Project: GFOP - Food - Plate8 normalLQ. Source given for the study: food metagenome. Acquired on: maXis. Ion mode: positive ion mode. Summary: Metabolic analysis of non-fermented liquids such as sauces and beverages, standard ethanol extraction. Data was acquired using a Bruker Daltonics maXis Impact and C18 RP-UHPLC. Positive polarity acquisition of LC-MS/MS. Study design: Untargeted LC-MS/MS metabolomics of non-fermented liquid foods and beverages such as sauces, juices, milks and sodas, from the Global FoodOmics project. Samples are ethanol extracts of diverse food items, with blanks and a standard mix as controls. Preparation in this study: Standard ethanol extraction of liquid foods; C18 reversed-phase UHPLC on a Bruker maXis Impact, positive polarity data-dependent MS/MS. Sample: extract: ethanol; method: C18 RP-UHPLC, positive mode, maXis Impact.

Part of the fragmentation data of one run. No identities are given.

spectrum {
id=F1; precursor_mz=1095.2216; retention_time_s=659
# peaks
1095.2212; 999
309.2867; 370
307.2710; 255
310.2901; 86
133.0896; 68
308.2733; 64
1092.7456; 64
1007.1664; 49
1092.2393; 48
1007.6661; 48
1093.2506; 47
177.1177; 39
1015.6642; 30
613.3546; 29
481.2735; 28
1016.1689; 27
569.3268; 26
525.3002; 26
89.0631; 24
351.2968; 21
1008.1715; 20
1029.1820; 16
1084.2240; 15
1072.7074; 14
657.3802; 14
1006.6680; 14
437.2449; 14
395.3279; 12
}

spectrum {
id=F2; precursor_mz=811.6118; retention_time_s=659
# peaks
811.6109; 999
309.2869; 23
255.2401; 17
253.2206; 11
310.2899; 10
256.2412; 10
809.5565; 9
810.0482; 9
752.4903; 8
199.1757; 7
254.2274; 7
752.8264; 6
200.1778; 6
281.2547; 6
752.1457; 6
307.2715; 5
}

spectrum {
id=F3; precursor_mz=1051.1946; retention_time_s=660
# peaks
1051.1942; 999
309.2864; 390
307.2702; 217
310.2894; 77
133.0892; 60
1048.7175; 50
308.2747; 49
1049.2201; 39
1048.2102; 37
177.1177; 30
971.6475; 20
525.3055; 19
972.1508; 17
613.3582; 16
89.0631; 15
311.2955; 15
569.3290; 14
331.1860; 14
263.2435; 13
265.2593; 12
289.2625; 12
437.2447; 12
283.2699; 12
1028.6813; 12
963.6449; 12
1040.1967; 12
657.3871; 11
351.3007; 11
}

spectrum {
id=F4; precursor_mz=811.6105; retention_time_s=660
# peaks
811.6102; 999
309.2866; 64
810.0464; 28
809.5474; 23
253.2263; 14
310.2876; 14
307.2715; 14
199.1778; 13
752.4910; 13
752.8164; 12
399.2162; 11
808.5193; 10
752.1514; 9
256.2429; 9
255.2366; 9
753.1492; 8
753.4963; 7
809.0440; 7
133.0899; 6
254.2262; 6
281.2550; 6
177.1175; 6
808.6573; 6
309.2491; 6
809.1906; 6
384.1929; 5
569.3273; 5
}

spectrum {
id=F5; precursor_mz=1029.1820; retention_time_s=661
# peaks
1029.1804; 999
309.2864; 331
307.2717; 214
310.2900; 81
308.2733; 51
133.0897; 41
1026.7041; 38
1026.1982; 31
1027.2003; 26
177.1162; 23
525.3026; 22
89.0629; 20
613.3557; 17
481.2759; 16
393.2198; 15
569.3317; 15
950.1329; 13
949.6271; 12
351.2993; 12
437.2462; 12
311.2962; 12
1006.6591; 11
1018.1869; 10
265.2594; 10
263.2453; 9
1017.6910; 9
283.2697; 8
349.1873; 8
}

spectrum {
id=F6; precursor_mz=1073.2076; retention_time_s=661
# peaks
1073.2062; 999
309.2866; 343
307.2712; 234
310.2901; 68
985.1537; 58
1070.7319; 53
985.6584; 51
133.0886; 48
308.2737; 42
1070.2229; 42
1071.2349; 39
569.3272; 32
177.1162; 27
89.0631; 25
1050.6940; 20
481.2784; 19
994.1633; 18
986.1588; 18
525.2994; 18
1007.1677; 16
993.6529; 16
613.3510; 16
349.1902; 16
657.3836; 15
994.6625; 14
657.4719; 13
263.2438; 13
1051.1967; 13
}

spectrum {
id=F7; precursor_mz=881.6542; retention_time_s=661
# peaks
881.6537; 999
309.2864; 40
253.2239; 29
307.2707; 28
227.2042; 28
878.6105; 25
308.2727; 19
281.2562; 18
255.2373; 17
282.2575; 15
879.6820; 15
228.2105; 12
825.5300; 12
877.6036; 11
878.6855; 10
283.2687; 10
879.6160; 10
254.2266; 10
825.8608; 9
133.0894; 9
826.2001; 8
269.2552; 8
310.2957; 8
879.5746; 8
747.5003; 7
175.1388; 7
226.1916; 6
321.2495; 5
}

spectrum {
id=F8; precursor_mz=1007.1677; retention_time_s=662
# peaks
1007.1675; 999
309.2860; 327
307.2709; 213
310.2908; 71
308.2735; 53
133.0892; 50
1004.6909; 38
1004.1843; 28
1005.1927; 26
89.0632; 24
177.1162; 23
525.2998; 19
437.2487; 16
928.1166; 14
569.3299; 14
283.2693; 12
927.6104; 12
311.2952; 11
265.2586; 11
1005.6472; 10
928.6230; 10
481.2787; 9
221.1450; 9
613.3565; 9
393.2231; 9
984.6470; 8
996.1773; 8
289.2589; 8
}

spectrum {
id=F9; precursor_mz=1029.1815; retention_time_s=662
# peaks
1029.1803; 999
309.2867; 291
307.2714; 172
310.2894; 70
308.2749; 46
1026.7057; 37
1026.2056; 35
133.0895; 34
1027.2037; 31
569.3271; 23
89.0618; 18
177.1176; 18
941.1291; 17
949.6304; 16
525.3043; 15
481.2748; 14
1006.6695; 12
613.3516; 12
950.1334; 10
311.2939; 10
437.2465; 10
941.6316; 10
613.4446; 10
289.2605; 10
701.4953; 9
393.2218; 9
333.2849; 9
351.2973; 9
}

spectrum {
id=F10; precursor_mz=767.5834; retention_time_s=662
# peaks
767.5836; 999
765.5258; 26
309.2881; 24
262.2592; 22
766.0223; 17
765.8591; 12
764.5160; 9
307.2686; 8
310.2894; 7
256.2390; 7
708.4501; 6
590.5606; 6
572.5551; 5
}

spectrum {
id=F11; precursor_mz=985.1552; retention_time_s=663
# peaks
985.1523; 999
309.2870; 299
307.2710; 185
310.2890; 60
308.2735; 37
133.0892; 35
982.6743; 35
982.1707; 24
983.1725; 22
283.2677; 18
177.1167; 17
525.3003; 17
437.2488; 14
89.0630; 13
569.3264; 13
982.7527; 12
265.2610; 11
263.2442; 10
906.1052; 9
481.2738; 9
613.3517; 9
289.2592; 9
974.1514; 8
973.6554; 8
981.7428; 8
395.3252; 7
393.2187; 7
287.1557; 7
}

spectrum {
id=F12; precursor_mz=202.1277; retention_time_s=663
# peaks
174.0960; 999
202.1268; 215
145.0926; 151
175.0993; 102
146.1009; 98
173.0898; 64
159.0714; 50
130.0688; 47
131.0740; 45
159.1086; 39
156.0854; 33
144.0854; 29
174.0593; 29
160.0789; 29
161.0874; 27
}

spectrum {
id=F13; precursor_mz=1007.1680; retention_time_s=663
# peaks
1007.1674; 999
309.2863; 299
307.2711; 192
310.2898; 67
308.2751; 40
1004.6909; 36
133.0888; 35
1004.1889; 30
525.3008; 25
1005.1906; 25
177.1189; 23
89.0622; 19
569.3312; 19
481.2743; 18
927.6172; 16
984.6572; 15
928.1193; 15
613.3589; 13
919.1106; 13
437.2473; 11
265.2596; 11
351.3008; 10
919.6176; 10
928.6223; 10
331.1808; 9
135.1209; 9
996.6825; 9
311.2928; 9
}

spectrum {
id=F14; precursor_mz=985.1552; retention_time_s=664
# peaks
985.1536; 999
309.2871; 276
307.2705; 176
310.2908; 68
308.2734; 39
982.6749; 32
133.0894; 29
982.1749; 24
177.1176; 23
983.1841; 18
481.2748; 17
89.0630; 16
525.2977; 16
263.2447; 14
906.1047; 14
981.7420; 11
905.6013; 10
311.2945; 10
962.6351; 9
569.3265; 9
393.2184; 9
906.5991; 8
974.1619; 8
123.1220; 8
265.2596; 8
437.2505; 8
175.1037; 8
221.1439; 8
}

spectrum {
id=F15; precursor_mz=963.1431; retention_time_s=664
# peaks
963.1408; 999
309.2870; 287
307.2711; 197
310.2905; 56
308.2736; 41
133.0892; 36
960.6644; 27
960.1569; 19
961.6288; 19
177.1165; 18
283.2690; 16
525.3049; 14
569.3315; 13
263.2430; 13
481.2762; 13
961.1668; 12
437.2508; 12
265.2601; 12
351.2999; 11
131.0740; 10
89.0618; 10
393.2230; 9
353.3109; 9
883.5951; 9
289.2617; 9
109.1037; 8
952.1538; 8
243.1309; 8
}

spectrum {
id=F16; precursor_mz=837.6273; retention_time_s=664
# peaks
837.6270; 999
834.5894; 62
835.5966; 34
309.2843; 32
833.5836; 31
307.2717; 25
227.2086; 19
836.0587; 15
782.1730; 13
283.2742; 11
308.2766; 11
228.2102; 11
282.2594; 11
781.8417; 10
281.2531; 9
225.1891; 9
254.2264; 9
253.2229; 9
782.5116; 9
834.0787; 7
703.4751; 7
781.4932; 7
835.0524; 6
255.2353; 6
833.5267; 6
226.1956; 5
307.2411; 5
701.4132; 5
}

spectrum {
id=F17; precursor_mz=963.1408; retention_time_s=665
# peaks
963.1399; 999
309.2864; 279
307.2715; 156
310.2913; 72
308.2744; 42
133.0887; 39
960.6619; 25
960.1580; 20
961.1643; 20
89.0628; 19
177.1171; 15
525.2988; 15
961.6304; 14
481.2745; 13
437.2457; 13
263.2413; 13
883.5923; 12
393.2217; 11
569.3275; 10
109.1049; 10
940.6246; 10
884.0841; 10
81.0718; 9
311.2943; 9
123.1204; 9
941.1274; 9
265.2594; 9
305.1659; 9
}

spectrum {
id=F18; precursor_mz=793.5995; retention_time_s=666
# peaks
793.6000; 999
790.5554; 40
791.5566; 16
227.2057; 11
281.2552; 11
789.5528; 10
309.2850; 9
253.2252; 8
307.2714; 7
254.2257; 7
282.2581; 7
791.0270; 7
790.4834; 6
790.0679; 6
790.2083; 5
}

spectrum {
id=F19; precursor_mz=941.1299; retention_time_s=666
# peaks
941.1273; 999
309.2868; 259
307.2714; 155
310.2907; 48
308.2726; 36
938.6533; 26
133.0882; 25
937.7144; 21
938.7195; 20
177.1156; 14
939.1447; 13
938.1396; 12
351.3036; 9
89.0634; 9
525.3030; 9
930.1348; 9
263.2455; 8
861.5747; 8
862.5704; 8
265.2612; 8
569.3356; 7
243.1302; 7
283.2704; 7
349.1944; 7
437.2486; 6
862.0923; 6
611.4294; 6
149.1366; 6
}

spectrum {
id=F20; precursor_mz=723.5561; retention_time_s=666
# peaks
723.5557; 999
721.5012; 278
721.9987; 195
721.8387; 83
309.2864; 73
720.4972; 61
310.2902; 28
307.2746; 27
720.9866; 23
133.0900; 18
281.2534; 17
711.4780; 16
720.4246; 16
504.3823; 15
721.4142; 15
399.2211; 12
311.2883; 12
177.1152; 11
710.4631; 11
702.4971; 11
700.4900; 11
460.8600; 10
719.9565; 10
}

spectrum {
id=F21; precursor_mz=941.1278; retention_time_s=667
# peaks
941.1262; 999
309.2867; 271
307.2725; 137
310.2907; 50
308.2757; 38
937.7154; 36
133.0903; 34
938.7205; 27
938.6541; 17
525.3022; 16
919.1116; 16
481.2738; 15
89.0626; 14
177.1159; 13
569.3286; 13
939.6229; 11
939.1557; 11
918.6205; 10
263.2444; 10
938.1420; 9
87.0466; 8
937.6201; 7
305.1688; 7
135.1196; 7
349.1925; 7
351.3011; 7
874.5789; 6
525.3940; 6
}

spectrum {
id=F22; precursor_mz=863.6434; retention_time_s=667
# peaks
863.6432; 999
253.2221; 46
309.2865; 35
307.2721; 34
861.5786; 31
862.0784; 30
308.2723; 20
269.2527; 19
254.2259; 19
860.6891; 7
310.2917; 5
}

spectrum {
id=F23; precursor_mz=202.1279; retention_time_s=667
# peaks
174.0954; 999
145.0928; 167
202.1252; 154
159.0732; 78
175.0946; 66
146.1012; 63
161.0876; 42
173.0872; 33
131.0753; 24
158.0900; 21
}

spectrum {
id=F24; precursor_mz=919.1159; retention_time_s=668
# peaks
919.1127; 999
309.2868; 232
307.2718; 146
310.2904; 45
308.2747; 32
915.6804; 32
133.0892; 29
917.1432; 20
265.2602; 20
916.6459; 18
525.2985; 16
917.6130; 15
481.2747; 14
263.2442; 12
283.2708; 11
177.1176; 11
916.1107; 10
897.0981; 9
896.5950; 9
289.2605; 8
840.5552; 8
839.5629; 8
375.2153; 8
701.4882; 8
95.0882; 7
745.5211; 7
907.6355; 7
89.0620; 7
}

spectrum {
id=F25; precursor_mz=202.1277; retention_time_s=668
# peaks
174.0965; 999
145.0925; 149
202.1269; 119
175.0987; 83
146.0990; 80
161.0873; 54
159.0724; 41
173.0877; 38
131.0766; 25
}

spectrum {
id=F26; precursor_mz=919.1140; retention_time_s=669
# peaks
919.1143; 999
309.2871; 219
307.2706; 139
310.2909; 66
917.1425; 28
133.0909; 28
916.6363; 26
308.2736; 21
481.2783; 16
437.2466; 13
915.6901; 12
916.1263; 12
89.0621; 12
896.5912; 11
263.2428; 11
177.1178; 11
839.5591; 10
505.3518; 9
915.6058; 9
307.2297; 9
853.5953; 9
525.3038; 9
841.0711; 9
908.1287; 9
109.1065; 8
481.3646; 8
840.5614; 8
852.5652; 8
}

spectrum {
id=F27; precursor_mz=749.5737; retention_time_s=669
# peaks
749.5735; 999
746.5298; 174
747.5364; 57
745.5258; 26
309.2869; 23
746.0269; 23
307.2746; 21
748.0116; 17
227.2021; 9
747.0235; 8
746.8544; 8
121.1043; 7
746.9790; 6
613.3542; 6
228.2130; 6
747.6552; 6
253.2217; 6
373.2030; 5
}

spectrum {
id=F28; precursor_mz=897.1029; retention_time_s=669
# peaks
897.1009; 999
309.2868; 225
307.2708; 150
893.6885; 99
310.2904; 54
894.7032; 49
894.6137; 34
308.2751; 33
133.0903; 31
895.1246; 21
874.5795; 17
109.1031; 14
875.0803; 14
255.2426; 13
481.2720; 13
305.2520; 13
830.5571; 12
89.0631; 12
893.5802; 12
475.2967; 11
311.2923; 10
894.1034; 10
177.1188; 10
819.0547; 9
283.2689; 9
525.3951; 9
852.5808; 9
137.1344; 8
}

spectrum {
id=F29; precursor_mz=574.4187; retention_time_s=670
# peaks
558.3879; 999
559.3904; 443
230.1601; 348
574.4193; 287
227.1362; 268
215.1364; 150
560.3937; 90
214.1275; 65
306.1934; 65
231.1649; 61
242.1595; 59
159.1207; 55
215.1854; 44
228.1394; 43
291.1679; 43
226.1293; 37
330.1936; 36
202.1289; 36
133.1058; 36
382.2252; 26
121.1051; 25
290.1615; 25
304.1767; 24
145.1043; 22
95.0882; 22
307.1955; 20
384.2427; 20
}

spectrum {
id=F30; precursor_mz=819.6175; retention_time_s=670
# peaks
819.6177; 999
818.0573; 29
309.2859; 28
253.2226; 26
817.5510; 25
817.5978; 20
254.2289; 15
269.2537; 14
307.2701; 11
816.5765; 11
308.2704; 8
767.8256; 7
133.0901; 7
283.2722; 7
816.6360; 6
270.2601; 6
799.5478; 6
767.5060; 6
815.5330; 5
613.4460; 5
816.2108; 5
817.8677; 5
816.8641; 5
}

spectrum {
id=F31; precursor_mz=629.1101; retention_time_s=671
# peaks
629.1102; 999
627.5153; 85
626.4949; 52
447.3070; 42
621.4363; 40
409.2791; 39
563.3943; 39
505.3501; 28
467.3221; 27
438.3033; 24
389.2635; 18
525.8652; 18
283.2704; 17
157.1063; 16
371.2515; 16
496.3385; 16
506.3527; 16
482.3538; 16
380.2583; 16
525.3703; 15
496.8519; 14
625.4944; 13
409.7749; 11
467.8241; 10
309.2820; 10
331.2180; 10
99.0859; 10
612.4307; 10
}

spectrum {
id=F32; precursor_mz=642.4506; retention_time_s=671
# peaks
642.4471; 999
639.4485; 190
628.3942; 157
558.3874; 151
255.2407; 110
640.4550; 108
253.2227; 107
309.2928; 96
482.3624; 83
639.3729; 61
297.2815; 57
}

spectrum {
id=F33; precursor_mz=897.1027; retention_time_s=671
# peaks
897.0996; 999
309.2866; 180
307.2719; 105
893.6865; 72
894.6924; 54
310.2893; 44
133.0894; 38
894.5922; 38
894.6333; 36
308.2693; 30
894.1104; 20
89.0643; 20
818.0533; 19
831.0573; 17
895.1240; 17
437.2489; 16
818.5612; 16
830.5544; 16
893.5765; 14
481.2798; 13
893.9289; 13
177.1168; 13
525.3015; 12
175.1022; 12
840.8882; 12
817.5582; 11
841.2086; 11
178.1201; 11
}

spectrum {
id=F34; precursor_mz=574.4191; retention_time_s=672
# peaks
558.3884; 999
559.3917; 421
230.1599; 376
574.4194; 315
227.1365; 264
215.1359; 166
560.3944; 94
242.1602; 89
306.1929; 83
159.1212; 72
214.1286; 64
291.1683; 60
231.1632; 60
228.1414; 57
215.1851; 54
330.1955; 51
226.1276; 43
202.1283; 38
133.1046; 34
290.1627; 27
216.1407; 27
382.2263; 26
121.1045; 26
304.1773; 26
243.1648; 25
145.1050; 25
370.2261; 24
316.1793; 22
}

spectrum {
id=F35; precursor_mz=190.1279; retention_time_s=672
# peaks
145.0928; 999
174.0966; 229
160.0796; 172
144.0837; 165
173.0883; 141
146.0960; 141
146.0644; 124
148.0802; 122
190.1273; 112
134.0643; 80
133.0570; 66
161.0876; 65
147.0718; 53
130.0683; 48
175.1029; 47
122.0631; 35
149.0826; 24
106.0690; 20
}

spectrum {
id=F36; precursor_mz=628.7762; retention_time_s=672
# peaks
628.7756; 999
625.4991; 38
626.4957; 35
389.2634; 33
438.2973; 29
447.3095; 28
505.3494; 25
175.1375; 20
621.4427; 19
563.3885; 18
409.2785; 18
283.2711; 18
313.2067; 18
117.0935; 17
438.8018; 16
309.2786; 14
409.7753; 14
467.3201; 14
496.3416; 14
342.2253; 13
622.4329; 13
371.2513; 12
380.7579; 11
626.4264; 10
380.2534; 9
}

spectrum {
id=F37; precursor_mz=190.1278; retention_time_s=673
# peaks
145.0928; 999
160.0800; 255
174.0962; 174
144.0848; 154
173.0879; 154
148.0791; 130
190.1279; 119
146.0954; 111
146.0639; 111
133.0559; 80
134.0637; 73
175.1035; 67
161.0874; 62
130.0682; 57
122.0633; 39
147.0711; 37
107.0526; 29
120.0819; 24
106.0681; 23
158.0753; 23
}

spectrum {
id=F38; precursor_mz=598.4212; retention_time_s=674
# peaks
598.4221; 999
595.3950; 127
255.2414; 109
306.1907; 93
344.1796; 75
230.1617; 68
309.2894; 59
584.4072; 49
596.4103; 46
342.1991; 42
498.2961; 41
203.0530; 41
595.4445; 39
}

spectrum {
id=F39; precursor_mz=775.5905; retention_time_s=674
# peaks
775.5900; 999
773.5073; 81
309.2858; 77
773.8414; 55
774.0364; 44
772.8262; 25
283.2702; 21
773.7726; 20
393.2160; 19
772.4898; 18
307.2743; 17
723.8139; 16
637.5169; 16
771.5427; 16
269.2577; 15
255.2411; 14
}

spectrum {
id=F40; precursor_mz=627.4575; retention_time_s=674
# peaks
624.0511; 999
625.4991; 808
281.2581; 400
447.3070; 343
409.2748; 315
624.4296; 239
380.2574; 213
505.3517; 209
621.4390; 201
438.3024; 187
282.2626; 159
389.2611; 158
624.4816; 150
625.0516; 139
563.3955; 134
438.8011; 122
554.8839; 119
175.1390; 118
625.4083; 118
467.8255; 117
117.0957; 113
283.2661; 113
409.7799; 113
506.3477; 111
309.2828; 108
351.2369; 102
217.1490; 91
497.3490; 88
}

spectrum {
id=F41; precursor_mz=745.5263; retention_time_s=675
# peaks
745.5250; 999
743.5095; 254
309.2879; 82
743.0035; 45
742.4922; 40
744.0086; 31
741.8488; 26
496.3708; 24
700.4740; 20
310.2908; 19
133.0881; 16
723.8142; 15
742.1922; 14
282.1921; 14
723.4878; 13
173.1533; 12
713.0040; 12
}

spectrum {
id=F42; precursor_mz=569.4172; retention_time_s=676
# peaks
558.3879; 999
569.4177; 386
559.3925; 226
227.1358; 218
306.1937; 172
567.4019; 124
230.1610; 118
290.1612; 112
291.1696; 95
215.1351; 74
214.1308; 42
226.1301; 36
242.1599; 31
382.2260; 27
215.1852; 26
304.1775; 24
159.1223; 21
228.1422; 21
189.1665; 21
}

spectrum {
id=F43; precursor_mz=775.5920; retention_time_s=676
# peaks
775.5897; 999
309.2871; 89
773.5182; 81
269.2537; 42
773.8403; 42
774.0229; 41
253.2282; 33
310.2855; 32
227.2081; 28
772.5037; 25
295.2694; 25
753.1583; 22
772.8328; 22
753.4990; 21
752.8337; 20
133.0900; 19
772.0290; 18
773.7766; 17
773.0453; 17
255.2399; 16
213.1920; 15
207.1056; 15
729.4841; 15
755.8585; 15
772.6284; 14
283.2675; 13
}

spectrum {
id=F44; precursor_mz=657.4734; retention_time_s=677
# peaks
657.4730; 999
655.4566; 324
655.9601; 30
309.2899; 24
310.2854; 18
654.4404; 17
654.4839; 11
654.1268; 9
460.3594; 8
655.3047; 8
}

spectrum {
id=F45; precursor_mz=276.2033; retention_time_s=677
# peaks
218.1608; 999
190.1271; 128
219.1627; 114
202.1277; 87
176.1124; 77
178.1283; 72
274.2817; 71
189.1210; 68
148.0788; 61
175.1019; 56
188.1137; 49
160.0736; 38
174.0984; 35
}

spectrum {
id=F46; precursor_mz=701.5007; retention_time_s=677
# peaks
701.5007; 999
699.4863; 256
309.2888; 47
698.4595; 30
699.9875; 19
310.2885; 17
365.1173; 14
698.9966; 10
645.3842; 10
698.9606; 9
}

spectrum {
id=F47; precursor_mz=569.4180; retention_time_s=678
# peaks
558.3896; 999
569.4184; 574
306.1948; 415
290.1618; 292
291.1697; 282
559.3915; 185
567.4031; 166
227.1364; 135
230.1630; 58
215.1369; 44
214.1306; 41
317.1865; 31
226.1287; 28
304.1727; 22
}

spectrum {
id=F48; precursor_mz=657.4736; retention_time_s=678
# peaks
657.4744; 999
655.4589; 257
309.2788; 17
655.9621; 16
654.4401; 14
310.2887; 14
375.2128; 9
589.4919; 9
654.9279; 9
}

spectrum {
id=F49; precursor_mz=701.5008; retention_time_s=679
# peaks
701.5013; 999
699.4838; 227
309.2901; 42
698.9833; 21
310.2911; 19
698.4736; 14
365.1158; 13
699.9907; 13
505.3898; 11
689.7292; 9
569.3351; 9
655.4211; 9
699.5870; 9
}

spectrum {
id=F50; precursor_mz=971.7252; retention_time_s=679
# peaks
971.7285; 999
309.2877; 46
283.2729; 34
227.2086; 24
281.2561; 20
310.2872; 16
255.2391; 14
967.7742; 13
968.7807; 13
282.2620; 12
228.2093; 11
888.0930; 9
941.6396; 8
133.0910; 8
284.2755; 7
89.0621; 7
969.7916; 7
256.2393; 6
307.2697; 6
889.1003; 6
888.5815; 6
942.1630; 6
970.1700; 5
257.2440; 5
}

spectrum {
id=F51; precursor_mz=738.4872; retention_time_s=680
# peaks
738.4878; 999
309.2893; 636
735.5081; 180
736.5121; 113
307.2718; 100
310.2905; 100
133.0914; 85
283.2724; 57
736.1689; 48
735.0018; 48
265.2590; 41
715.1329; 36
613.3501; 36
569.3324; 35
735.8274; 35
89.0631; 31
284.2744; 26
569.3929; 26
525.2869; 25
}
